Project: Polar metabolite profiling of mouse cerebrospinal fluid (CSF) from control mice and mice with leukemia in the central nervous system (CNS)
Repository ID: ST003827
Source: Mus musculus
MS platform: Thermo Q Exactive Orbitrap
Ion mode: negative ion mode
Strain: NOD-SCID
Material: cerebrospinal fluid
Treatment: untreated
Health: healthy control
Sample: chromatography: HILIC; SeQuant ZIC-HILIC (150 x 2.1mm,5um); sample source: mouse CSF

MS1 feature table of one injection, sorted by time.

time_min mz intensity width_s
7.90 308.981 9.0e5 7
7.90 394.987 8.2e5 6
7.90 142.051 7.9e5 78
7.90 330.980 7.8e5 24
7.90 272.089 7.7e5 33
7.90 517.064 7.0e5 13
7.90 586.993 6.7e5 14
7.90 394.939 6.6e5 3
7.90 161.046 6.4e5 25
7.90 114.020 6.4e5 17
7.90 237.125 5.6e5 4
7.90 273.025 5.6e5 27
7.90 321.985 4.9e5 3
7.90 503.086 4.8e5 17
7.90 382.083 4.5e5 16
7.90 148.994 4.1e5 11
7.90 234.051 4.0e5 5
7.90 148.033 4.0e5 11
7.90 308.992 4.0e5 5
7.90 107.999 4.0e5 21
7.90 296.013 3.9e5 19
7.93 262.057 1.3e6 30
7.93 102.020 9.6e5 29
7.93 158.046 9.4e5 29
7.93 292.036 8.6e5 13
7.93 208.993 6.9e5 32
7.93 151.996 6.3e5 8
7.93 485.127 5.0e5 19
7.93 426.035 4.5e5 17
7.93 193.072 4.3e5 17
7.93 493.100 4.2e5 16
7.93 130.019 3.9e5 10
7.96 381.079 3.0e6 16
7.96 303.052 2.9e6 14
7.96 80.965 2.1e6 71
7.96 403.061 2.0e6 21
7.96 172.025 1.7e6 40
7.96 319.048 1.7e6 22
7.96 216.023 1.1e6 21
7.96 305.068 1.1e6 19
7.96 331.048 1.1e6 27
7.96 174.077 1.1e6 64
7.96 226.018 1.0e6 55
7.96 192.040 9.8e5 37
7.96 419.064 8.7e5 21
7.96 260.058 8.3e5 14
7.96 371.044 7.6e5 10
7.96 290.033 7.2e5 19
7.96 76.970 6.3e5 44
7.96 415.033 6.2e5 14
7.96 132.030 5.8e5 22
7.96 130.019 5.0e5 10
7.96 132.019 4.9e5 10
7.96 263.022 4.7e5 17
7.96 157.014 4.6e5 17
7.96 524.035 4.5e5 13
7.96 625.952 4.2e5 13
7.96 193.008 4.0e5 6
7.96 88.040 3.9e5 10
7.96 449.058 3.9e5 16
7.96 594.094 3.8e5 8
7.98 481.101 1.1e6 16
7.98 551.088 7.5e5 13
7.98 348.075 6.7e5 13
7.98 628.001 4.1e5 16
7.98 206.031 2.9e6 45
7.98 110.025 1.2e6 67
7.98 278.069 7.6e5 8
7.98 322.059 7.1e5 13
7.98 273.041 6.8e5 25
7.98 74.025 5.9e5 33
7.98 98.967 4.9e5 6
7.98 185.987 4.7e5 10
7.98 491.085 4.5e5 21
7.98 275.057 4.1e5 11
7.98 322.047 3.9e5 13
8.01 233.047 4.4e6 35
8.01 293.034 2.4e6 17
8.01 202.036 2.1e6 22
8.01 325.998 2.1e6 15
8.01 105.023 2.0e6 17
8.01 263.058 2.0e6 15
8.01 292.074 1.3e6 12
8.01 324.066 1.3e6 28
8.01 276.053 1.3e6 13
8.01 328.036 1.2e6 16
8.01 626.999 1.2e6 15
8.01 170.010 1.2e6 25
8.01 270.008 1.1e6 14
8.01 405.085 1.0e6 10
8.01 492.082 1.0e6 14
8.01 232.051 1.0e6 30
8.01 377.073 9.2e5 14
8.01 232.064 8.9e5 14
8.01 105.025 8.8e5 19
8.01 261.043 7.0e5 29
8.01 391.070 6.9e5 17
8.01 283.013 5.8e5 8
8.01 112.040 5.7e5 43
8.01 199.991 5.6e5 22
